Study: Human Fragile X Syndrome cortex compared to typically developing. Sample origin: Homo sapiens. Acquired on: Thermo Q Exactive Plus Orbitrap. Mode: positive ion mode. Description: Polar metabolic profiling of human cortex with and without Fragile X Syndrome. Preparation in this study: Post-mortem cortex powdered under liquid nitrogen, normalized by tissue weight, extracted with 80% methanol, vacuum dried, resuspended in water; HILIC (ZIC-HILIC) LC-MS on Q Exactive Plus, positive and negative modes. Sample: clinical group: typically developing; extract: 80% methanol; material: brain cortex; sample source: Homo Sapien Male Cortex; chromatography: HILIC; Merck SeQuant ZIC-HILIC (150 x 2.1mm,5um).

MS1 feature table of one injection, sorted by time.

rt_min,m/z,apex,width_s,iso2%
2.07,177.112,1.3e5,19,-
2.07,174.091,1.2e5,12,-
2.07,210.113,1.1e5,22,-
2.07,318.137,1.0e5,6,-
2.07,244.137,1.0e5,10,-
2.07,123.044,9.3e4,9,-
2.07,331.189,9.3e4,14,-
2.07,185.081,9.1e4,25,-
2.07,103.055,8.6e4,13,-
2.07,126.055,7.9e4,10,-
2.09,434.195,4.0e5,6,-
2.09,243.134,3.5e5,19,-
2.09,486.292,3.0e5,7,-
2.09,314.181,2.9e5,7,-
2.09,249.127,2.9e5,17,-
2.09,297.154,2.2e5,7,-
2.09,286.201,2.1e5,9,-
2.09,361.124,1.9e5,6,-
2.09,368.229,1.8e5,10,-
2.09,177.102,1.2e5,10,-
2.09,122.097,1.2e5,46,-
2.09,228.123,1.0e5,16,-
2.11,201.160,1.2e5,23,-
2.11,128.107,1.1e5,52,-
2.11,154.123,7.0e4,28,-
2.14,126.091,2.4e5,25,-
2.14,184.060,1.8e5,17,-
2.14,295.165,1.7e5,25,-
2.14,157.142,6.4e4,7,-
2.14,705.883,5.8e4,13,-
2.14,212.149,5.3e4,9,-
2.16,195.088,1.1e5,10,-
2.16,235.057,6.5e4,13,-
2.16,118.082,5.2e4,41,-
2.19,260.185,5.3e5,25,-
2.19,190.053,4.9e5,29,-
2.19,187.116,4.6e5,31,-
2.19,520.313,4.4e5,26,-
2.19,186.058,4.1e5,31,-
2.19,140.107,3.1e5,25,-
2.19,196.126,2.0e5,19,-
2.19,365.182,1.3e5,12,-
2.19,206.154,8.7e4,45,-
2.21,217.154,3.2e5,35,-
2.21,161.060,7.6e4,16,-
2.21,195.113,6.4e4,29,-
2.21,105.074,5.7e4,44,-
2.21,230.139,3.9e4,9,-
2.23,222.079,2.4e5,35,-
2.23,219.080,1.8e5,25,-
2.23,154.086,9.5e4,84,-
2.23,178.035,6.8e4,33,-
2.23,208.133,4.7e4,31,-
2.26,237.123,1.0e5,33,-
2.26,330.202,9.7e4,25,-
2.26,114.096,5.8e4,7,-
2.26,222.112,5.4e4,22,-
2.26,168.102,5.1e4,33,-
2.26,118.091,4.6e4,12,-
2.26,206.048,4.2e4,13,-
2.28,145.032,3.3e5,41,-
2.28,156.102,2.3e5,38,-
2.28,202.053,1.8e5,44,-
2.28,174.076,1.5e5,38,-
2.28,304.211,1.1e5,25,-
2.28,296.214,7.3e4,54,-
2.28,365.683,5.8e4,12,-
2.28,215.978,4.2e4,7,-
2.31,138.091,4.4e5,31,-
2.31,232.190,2.3e5,71,-
2.31,193.097,1.4e5,25,-
2.31,389.726,1.1e5,25,-
2.31,99.027,9.4e4,32,-
2.31,130.123,4.7e4,19,-
2.33,130.050,3.7e5,64,-
2.33,146.060,1.5e5,22,-
2.33,920.494,5.5e4,22,-
2.33,147.076,5.4e4,38,-
2.36,300.192,7.9e4,26,-
2.38,190.107,4.5e5,70,-
2.38,237.196,7.7e4,80,-
2.38,206.084,6.7e4,32,-
2.38,90.063,6.7e4,25,-
2.38,180.138,4.7e4,17,-
2.38,222.149,4.3e4,10,-
2.40,137.071,1.5e5,22,-
2.40,82.066,5.2e4,52,-
2.40,198.076,5.1e4,29,-
2.40,116.062,4.8e4,19,-
2.40,98.072,4.3e4,39,-
2.43,558.560,4.2e5,9,-
2.43,530.529,3.2e5,7,-
2.43,103.956,3.1e5,7,-
2.43,144.102,2.9e5,57,-
2.43,116.053,1.9e5,38,-
2.43,264.268,1.9e5,16,-
2.43,284.294,1.8e5,6,-
2.43,102.128,1.7e5,129,-
2.43,278.038,1.6e5,12,-
2.43,292.299,1.5e5,10,-
